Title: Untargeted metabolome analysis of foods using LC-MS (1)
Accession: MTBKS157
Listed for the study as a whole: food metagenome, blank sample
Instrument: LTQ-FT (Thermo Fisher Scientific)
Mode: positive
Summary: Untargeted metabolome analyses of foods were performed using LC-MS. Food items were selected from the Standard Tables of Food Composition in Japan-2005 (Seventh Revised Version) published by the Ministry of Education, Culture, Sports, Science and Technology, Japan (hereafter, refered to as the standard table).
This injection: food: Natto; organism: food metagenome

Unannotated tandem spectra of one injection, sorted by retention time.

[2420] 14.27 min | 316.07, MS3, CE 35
169.304=0.232 169.913=0.211 270.031=0.586 288.217=1.000 297.673=0.465

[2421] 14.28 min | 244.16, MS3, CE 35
128.969=0.021 130.036=0.120 146.964=1.000 226.167=0.095 227.073=0.881

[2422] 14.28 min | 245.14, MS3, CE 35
130.048=0.090 130.981=0.030 146.975=0.590 148.082=0.655 198.780=0.030 227.109=0.105
228.130=1.000

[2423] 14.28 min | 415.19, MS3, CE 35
203.216=0.468 213.285=0.695 230.930=0.290 301.241=0.251 313.866=0.106 344.350=0.115
380.195=0.190 387.271=1.000 397.359=0.337 398.108=0.690

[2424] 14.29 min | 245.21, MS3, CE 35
69.980=0.318 227.111=1.000

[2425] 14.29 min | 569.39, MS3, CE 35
196.035=0.423 324.200=1.000 358.971=0.380 379.332=0.564 420.386=0.504 441.471=0.471
454.342=0.459 497.494=0.491 551.444=0.944 552.558=0.463

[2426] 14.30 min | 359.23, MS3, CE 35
188.988=0.073 201.158=0.049 227.327=0.169 244.329=0.108 255.218=0.068 272.113=0.076
287.303=1.000 295.938=0.109 311.242=0.076 341.331=0.111

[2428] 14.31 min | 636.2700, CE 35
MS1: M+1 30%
244.096=0.055 245.108=0.049 306.871=0.058 324.919=1.000 342.697=0.092 486.089=0.064
486.929=0.526 505.116=0.064 617.430=0.052 618.439=0.137

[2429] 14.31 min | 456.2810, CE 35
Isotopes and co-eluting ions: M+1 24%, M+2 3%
227.171=0.022 244.143=1.000 245.135=0.110

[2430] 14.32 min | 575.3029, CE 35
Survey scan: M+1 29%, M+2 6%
217.030=0.089 234.003=0.065 331.116=0.188 342.188=0.094 349.151=0.308 425.270=0.093
443.239=0.814 444.238=0.201 557.313=1.000 558.308=0.446

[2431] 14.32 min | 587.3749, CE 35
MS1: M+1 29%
359.319=0.637 403.275=0.226 415.257=0.158 441.446=0.248 456.433=0.238 474.360=0.375
543.587=0.251 568.611=0.342 569.414=1.000 570.524=0.354

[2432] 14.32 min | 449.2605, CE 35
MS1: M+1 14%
147.150=0.184 215.130=0.167 240.115=0.189 258.106=0.868 276.172=0.575 316.135=0.478
317.181=0.292 412.736=0.256 431.320=1.000 440.451=0.215

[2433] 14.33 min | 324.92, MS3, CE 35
144.767=0.236 163.240=0.338 270.985=1.000 289.288=0.449

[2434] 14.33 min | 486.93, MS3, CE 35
162.734=0.103 199.003=0.203 219.494=0.182 306.666=0.054 324.907=1.000 372.172=0.153
469.044=0.096 469.932=0.131

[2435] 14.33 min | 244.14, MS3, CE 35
128.951=0.021 130.064=0.142 146.967=1.000 198.153=0.021 226.160=0.119 227.160=0.931

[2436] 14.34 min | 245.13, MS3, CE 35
129.810=0.084 131.025=0.036 146.996=0.410 148.027=0.403 227.081=0.149 228.083=1.000

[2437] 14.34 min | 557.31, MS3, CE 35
227.069=0.043 244.179=0.042 285.185=0.047 313.228=0.034 314.095=0.035 331.238=1.000
443.369=0.044 444.390=0.087 539.342=0.112 540.393=0.138

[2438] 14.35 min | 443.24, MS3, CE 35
199.121=0.083 217.032=1.000 227.127=0.196 267.110=0.024 330.085=0.170 342.210=0.254
397.458=0.024 399.383=0.047 415.270=0.049 425.175=0.119

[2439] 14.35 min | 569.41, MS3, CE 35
264.360=0.271 323.793=0.350 357.227=0.555 419.339=0.304 453.607=0.357 480.261=0.270
498.558=0.540 533.342=0.273 551.599=1.000 552.453=0.290

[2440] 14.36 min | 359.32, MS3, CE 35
226.973=0.486 252.158=0.255 270.095=0.363 278.953=0.155 287.115=0.848 311.027=0.076
323.693=0.611 329.410=0.117 341.153=1.000 342.190=0.263

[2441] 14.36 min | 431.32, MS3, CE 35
199.434=0.165 257.115=0.271 285.231=1.000 289.199=0.272 312.525=0.212 318.244=0.145
319.182=0.723 385.618=0.145 413.475=0.301 414.251=0.238

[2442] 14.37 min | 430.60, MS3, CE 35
165.415=0.315 212.999=1.000 218.215=0.519 231.081=0.455 258.281=0.520 311.206=0.456
331.254=0.552 343.577=0.372 413.220=0.852 414.302=0.442

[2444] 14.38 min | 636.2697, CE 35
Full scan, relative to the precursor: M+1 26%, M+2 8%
244.166=0.061 245.213=0.048 270.824=0.037 306.695=0.035 324.870=1.000 342.685=0.116
486.874=0.584 504.864=0.075 617.544=0.047 618.392=0.099

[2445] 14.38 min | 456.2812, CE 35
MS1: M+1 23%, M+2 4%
244.135=1.000 245.137=0.122

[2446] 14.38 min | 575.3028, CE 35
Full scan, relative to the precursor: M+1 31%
216.951=0.084 234.107=0.070 331.202=0.194 342.358=0.078 349.139=0.323 443.241=0.830
444.267=0.194 557.325=1.000 558.298=0.505 559.358=0.073

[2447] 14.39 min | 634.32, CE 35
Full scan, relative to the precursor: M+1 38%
244.164=1.000 340.140=0.133 341.217=0.115 358.140=0.491 391.234=0.295 488.423=0.066
532.249=0.199 615.302=0.087 616.355=0.303 617.371=0.483

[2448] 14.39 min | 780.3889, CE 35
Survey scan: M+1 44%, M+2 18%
243.153=0.029 332.340=0.026 419.375=0.053 437.344=1.000 536.413=0.051 554.324=0.133
647.399=0.034 675.422=0.113 744.335=0.071 762.421=0.412

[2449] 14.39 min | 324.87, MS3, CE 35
96.915=0.062 145.000=0.159 163.012=1.000 288.859=0.120 308.287=0.225

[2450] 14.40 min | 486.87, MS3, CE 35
260.752=0.139 324.831=1.000 470.188=0.296

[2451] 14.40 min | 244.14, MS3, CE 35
129.129=0.020 130.008=0.111 146.964=1.000 226.367=0.127 227.079=0.902

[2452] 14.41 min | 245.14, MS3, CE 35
130.085=0.047 130.991=0.036 147.006=0.444 147.976=0.437 199.160=0.042 227.307=0.113
228.198=1.000

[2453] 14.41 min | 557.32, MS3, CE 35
227.117=0.047 244.223=0.035 285.119=0.093 313.156=0.032 314.151=0.040 331.117=1.000
443.387=0.049 444.310=0.148 539.297=0.150 540.404=0.130

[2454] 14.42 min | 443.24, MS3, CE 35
171.063=0.042 187.149=0.048 199.077=0.089 217.017=1.000 227.007=0.245 330.113=0.189
342.256=0.434 399.229=0.046 415.254=0.092 425.321=0.211

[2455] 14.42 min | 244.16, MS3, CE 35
129.829=0.238 147.047=1.000 198.339=0.049 226.435=0.093 227.190=0.826

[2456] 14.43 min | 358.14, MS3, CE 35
147.032=0.031 184.133=0.031 226.144=0.038 244.163=0.312 322.238=0.023 324.338=0.062
329.863=0.024 340.255=1.000 341.200=0.577

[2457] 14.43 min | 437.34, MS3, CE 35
137.817=0.056 207.197=0.046 225.162=0.782 243.095=1.000 322.445=0.111 332.300=0.306
340.141=0.262 350.138=0.105 401.370=0.075 419.381=0.761

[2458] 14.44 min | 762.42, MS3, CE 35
350.172=0.074 419.298=0.956 437.376=0.599 536.262=0.328 550.577=0.106 633.130=0.065
634.067=0.088 657.555=0.119 734.685=0.085 744.475=1.000

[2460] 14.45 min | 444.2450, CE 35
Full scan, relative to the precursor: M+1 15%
197.161=0.031 203.130=0.603 214.171=0.091 224.167=0.055 242.090=0.365 245.174=0.103
409.387=0.037 426.272=1.000 427.200=0.659 435.353=0.040

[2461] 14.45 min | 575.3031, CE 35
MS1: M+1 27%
217.047=0.081 234.115=0.077 331.156=0.230 342.160=0.103 349.152=0.291 443.229=0.834
444.261=0.187 557.318=1.000 558.258=0.487 559.285=0.061

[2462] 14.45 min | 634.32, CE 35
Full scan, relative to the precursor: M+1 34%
244.142=1.000 324.111=0.056 340.187=0.127 341.170=0.143 358.231=0.625 391.157=0.246
488.295=0.101 532.277=0.332 616.306=0.260 617.416=0.469

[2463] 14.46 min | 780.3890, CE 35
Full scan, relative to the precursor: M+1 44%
243.096=0.037 332.254=0.035 419.334=0.070 437.234=1.000 536.284=0.052 554.401=0.120
637.531=0.032 675.352=0.119 744.379=0.074 762.382=0.394

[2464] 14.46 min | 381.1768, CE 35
133.068=0.030 221.070=0.184 249.001=1.000 362.161=0.045 363.205=0.088 371.876=0.023

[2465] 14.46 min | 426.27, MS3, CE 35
196.173=0.336 203.078=0.029 224.102=1.000 321.114=0.021 390.191=0.022 409.351=0.057

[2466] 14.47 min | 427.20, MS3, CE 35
196.262=0.051 203.166=1.000 225.102=0.031 262.981=0.025 320.285=0.049 321.946=0.049
409.315=0.197

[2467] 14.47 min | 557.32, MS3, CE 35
227.005=0.047 244.222=0.036 285.130=0.042 314.091=0.031 331.123=1.000 426.253=0.032
443.250=0.021 444.326=0.085 539.289=0.085 540.345=0.174

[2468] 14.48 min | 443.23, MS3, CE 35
130.002=0.043 199.129=0.074 217.126=1.000 227.135=0.175 311.997=0.035 330.135=0.221
342.230=0.292 398.330=0.033 415.431=0.073 425.297=0.152

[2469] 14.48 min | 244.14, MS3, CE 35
129.956=0.065 147.035=1.000 209.161=0.022 225.977=0.059 227.109=0.948

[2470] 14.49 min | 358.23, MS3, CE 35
129.900=0.085 146.903=0.087 211.823=0.046 244.152=0.420 323.244=0.029 324.250=0.048
330.326=0.021 340.183=1.000 341.248=0.824

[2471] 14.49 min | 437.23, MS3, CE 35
138.012=0.023 225.047=0.563 243.066=1.000 322.256=0.027 332.236=0.234 340.324=0.101
350.253=0.069 419.339=0.640

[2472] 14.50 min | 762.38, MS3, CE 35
419.272=0.595 437.302=1.000 498.357=0.173 518.196=0.292 536.350=0.277 616.331=0.220
634.147=0.184 657.402=0.668 708.493=0.232 744.366=0.990

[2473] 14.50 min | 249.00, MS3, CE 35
221.078=1.000

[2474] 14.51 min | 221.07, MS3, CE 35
101.059=0.307 120.109=0.718 132.244=0.080 157.053=0.088 158.279=0.094 160.126=0.090
176.007=0.403 177.052=1.000 186.213=0.091 203.048=0.273

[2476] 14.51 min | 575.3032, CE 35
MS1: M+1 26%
217.069=0.102 227.044=0.058 234.127=0.075 331.134=0.259 342.247=0.094 349.136=0.283
425.148=0.091 443.206=0.869 557.274=1.000 558.231=0.224

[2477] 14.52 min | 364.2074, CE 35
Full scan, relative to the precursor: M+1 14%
215.114=0.373 233.007=1.000 328.290=0.021 341.140=0.035 346.237=0.150 354.737=0.049
355.674=0.066

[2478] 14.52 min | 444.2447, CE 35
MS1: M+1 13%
203.144=0.597 214.041=0.096 224.058=0.048 225.006=0.035 242.121=0.419 245.204=0.069
409.299=0.034 426.259=1.000 427.286=0.588 435.359=0.092

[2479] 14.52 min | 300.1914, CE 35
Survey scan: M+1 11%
183.084=0.114 187.018=1.000 210.978=0.712 282.265=0.030

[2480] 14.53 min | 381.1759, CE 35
132.861=0.039 221.176=0.146 249.041=1.000 260.897=0.038 262.128=0.022 362.257=0.031
363.195=0.102 371.652=0.022

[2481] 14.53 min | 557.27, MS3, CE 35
227.141=0.033 313.062=0.039 314.196=0.031 331.195=1.000 425.168=0.032 426.267=0.031
443.230=0.040 444.303=0.127 539.329=0.101 540.317=0.133

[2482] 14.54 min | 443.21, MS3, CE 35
129.976=0.070 199.041=0.061 215.054=0.041 217.034=1.000 226.974=0.141 312.203=0.056
330.244=0.106 342.201=0.331 415.385=0.093 425.252=0.189

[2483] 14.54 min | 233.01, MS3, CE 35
215.163=1.000
